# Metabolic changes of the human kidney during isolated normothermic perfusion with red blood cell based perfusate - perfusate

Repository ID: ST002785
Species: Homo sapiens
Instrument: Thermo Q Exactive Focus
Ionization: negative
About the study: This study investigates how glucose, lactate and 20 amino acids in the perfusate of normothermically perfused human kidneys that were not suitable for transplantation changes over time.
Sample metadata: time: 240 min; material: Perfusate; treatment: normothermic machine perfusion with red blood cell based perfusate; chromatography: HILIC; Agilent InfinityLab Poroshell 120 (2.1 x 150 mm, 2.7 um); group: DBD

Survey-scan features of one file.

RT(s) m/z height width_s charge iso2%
343 251.114 3.2e4 40 - -
344 151.042 4.0e4 34 - -
344 161.108 1.0e5 330 - -
344 202.041 3.5e4 36 - -
345 239.103 2.8e4 39 - -
346 115.021 1.6e5 69 - -
346 115.921 1.0e5 152 - -
346 150.075 4.1e4 225 - -
346 114.024 3.1e4 50 - -
346 174.002 1.7e5 67 - -
347 148.096 1.0e5 312 - -
347 92.034 4.1e4 3 - -
348 91.028 2.4e5 55 - -
348 191.107 3.8e4 238 - -
349 162.913 5.3e4 153 - -
350 237.005 3.2e4 43 - -
351 133.031 1.6e5 83 - -
352 89.002 1.1e5 7 - -
352 215.138 4.5e4 287 - -
352 180.078 5.1e4 250 - -
353 234.820 3.7e4 37 - -
353 89.047 1.2e5 13 - -
353 214.946 8.5e4 61 - -
353 243.968 6.5e4 55 - -
353 157.011 8.4e4 92 - -
354 206.994 2.8e4 72 - -
356 279.232 3.3e4 105 - -
356 241.030 3.1e4 50 - -
357 89.001 1.0e5 5 - -
358 92.034 4.5e4 16 - -
359 228.942 3.0e4 26 - -
360 195.048 3.3e4 46 - -
360 89.047 1.0e5 5 - -
360 131.061 4.3e4 239 - -
361 125.900 3.1e4 9 - -
361 89.002 9.8e4 2 - -
362 125.900 3.0e4 5 - -
363 118.927 5.0e4 72 - -
363 89.002 9.4e4 1 - -
363 235.120 5.5e4 232 - -
365 89.002 9.9e4 7 - -
368 125.900 2.8e4 4 - -
369 132.035 4.4e4 75 - -
370 89.047 8.9e4 8 - -
371 132.012 1.4e5 50 - -
375 89.002 8.0e4 6 - -
376 89.046 7.7e4 3 - -
376 248.080 3.8e4 3 - -
377 125.900 2.9e4 6 - -
377 89.001 7.0e4 6 - -
377 224.104 3.1e4 110 - -
380 89.048 3.2e4 4 - -
381 263.103 4.7e4 42 - -
381 125.900 3.1e4 4 - -
384 134.080 3.8e4 251 - -
385 101.981 2.9e4 61 - -
387 171.947 7.2e4 106 - -
388 217.878 3.5e4 117 - -
391 125.900 3.2e4 8 - -
394 151.039 5.0e4 46 - -
395 125.900 3.5e4 6 - -
396 89.002 5.3e4 5 - -
397 81.046 6.5e4 251 - -
397 140.009 2.8e4 285 - -
398 127.001 1.5e5 79 - -
399 89.002 4.2e4 4 - -
399 157.872 2.9e4 39 - -
402 125.900 3.3e4 3 - -
402 119.000 2.9e4 16 - -
403 201.057 2.8e4 49 - -
404 125.900 3.2e4 12 - -
406 96.986 8.3e4 322 - -
408 103.040 2.1e5 52 - -
409 176.983 4.2e4 74 - -
410 125.900 2.8e4 7 - -
413 247.892 3.8e4 56 - -
413 89.002 3.7e4 9 - -
414 187.051 3.1e4 30 - -
414 125.900 3.2e4 3 - -
421 89.002 3.5e4 10 - -
422 89.047 3.4e4 20 - -
424 269.087 1.8e5 98 - -
426 125.900 2.8e4 5 - -
429 217.854 1.4e5 206 - -
430 83.033 5.6e4 426 - -
432 218.852 3.6e4 94 - -
433 118.927 4.6e4 19 - -
437 125.900 2.9e4 7 - -
437 138.987 2.9e4 128 - -
438 214.859 5.9e4 203 - -
440 287.082 2.8e4 20 - -
441 119.069 3.2e4 17 - -
443 105.017 9.0e4 116 - -
445 207.089 2.8e4 98 - -
445 169.834 1.6e5 154 - -
445 167.837 1.2e5 143 - -
446 151.022 3.9e4 74 - -
446 119.000 3.1e4 22 - -
448 140.986 8.4e4 116 - -
450 194.856 3.2e4 67 - -
451 125.900 3.0e4 4 - -
452 284.117 3.1e4 26 - -
453 277.073 2.6e5 43 - -
453 171.831 8.7e4 94 - -
453 276.077 7.1e4 39 - -
453 125.900 2.8e4 2 - -
454 125.900 3.0e4 2 - -
454 135.045 4.5e4 434 - -
454 107.015 4.0e4 88 - -
454 187.051 3.6e4 114 - -
454 226.065 2.8e4 32 - -
455 165.837 1.4e5 42 - -
455 167.837 1.2e5 15 - -
455 162.842 4.8e4 29 - -
455 164.839 4.6e4 11 - -
457 192.911 7.5e4 48 - -
457 143.991 3.8e4 119 - -
458 127.001 2.5e5 72 - -
458 332.083 1.1e5 59 - -
458 382.954 1.0e5 31 - -
458 125.900 3.3e4 4 - -
458 232.105 3.7e4 29 - -
458 196.853 3.3e4 71 - -
460 304.977 6.8e4 37 - -
460 196.903 5.6e4 50 - -
460 322.988 3.6e4 29 - -
462 319.006 6.3e4 29 - -
462 192.856 5.6e4 119 - -
462 125.900 4.0e4 5 - -
463 163.840 1.4e5 44 - -
463 282.033 4.3e4 37 - -
464 118.927 4.7e4 80 - -
465 119.070 3.0e4 9 - -
465 104.021 4.8e4 90 - -
466 190.859 7.8e4 108 - -
466 276.986 7.8e4 42 - -
466 280.978 4.6e4 25 - -
466 448.131 3.0e4 50 - -
466 176.056 5.2e4 19 - -
466 296.991 3.1e4 33 - -
467 71.014 1.5e5 25 - -
467 153.017 5.7e4 46 - -
468 283.029 1.4e5 47 - -
468 366.108 1.1e5 27 - -
468 247.124 4.2e4 54 - -
468 243.055 1.7e5 56 - -
468 279.981 1.7e5 41 - -
468 286.025 1.5e5 45 - -
468 264.072 1.1e5 40 - -
468 366.163 6.0e4 28 - -
468 368.108 4.9e4 26 - -
468 167.083 4.7e4 57 - -
468 221.071 4.0e4 24 - -
468 463.093 3.5e4 32 - -
469 359.119 2.4e5 38 - -
469 224.073 1.8e5 38 - -
469 218.033 1.1e5 37 - -
469 346.025 6.1e4 28 - -
469 241.082 5.8e4 44 - -
469 162.049 4.4e4 52 - -
469 117.049 3.1e4 36 - -
469 85.029 5.3e4 77 - -
470 205.052 5.8e4 54 - -
470 280.986 3.7e4 22 - -
470 185.093 8.1e4 57 - -
471 125.900 3.6e4 10 - -
472 71.014 1.6e5 3 - -
472 287.082 4.1e4 26 - -
472 149.045 9.8e4 56 - -
472 223.080 4.5e4 30 - -
473 245.114 3.3e4 42 - -
473 374.149 9.0e4 26 - -
473 261.059 5.4e4 43 - -
473 156.944 4.8e4 49 - -
473 360.122 3.7e4 33 - -
474 321.080 9.9e4 40 - -
474 124.066 6.7e4 53 - -
475 71.014 1.4e5 4 - -
475 168.089 3.0e4 51 - -
475 125.900 4.4e4 7 - -
475 202.997 2.9e4 15 - -
476 344.134 5.8e4 22 - -
476 251.998 4.2e4 18 - -
476 169.025 5.8e4 19 - -
477 166.013 1.1e5 18 - -
477 168.018 6.9e4 16 - -
477 71.014 1.6e5 4 - -
477 266.946 1.7e5 16 1 -
477 144.038 3.0e4 45 - -
477 207.139 2.8e4 289 - -
478 165.005 2.3e5 20 - -
478 182.032 2.6e5 18 - -
478 287.081 3.8e4 6 - -
479 131.035 1.1e5 56 - -
479 347.083 4.5e4 13 - -
479 336.053 4.0e4 9 - -
480 119.070 3.5e4 11 - -
482 105.989 3.4e4 120 - -
483 125.900 5.8e4 9 - -
483 123.027 4.7e4 31 - -
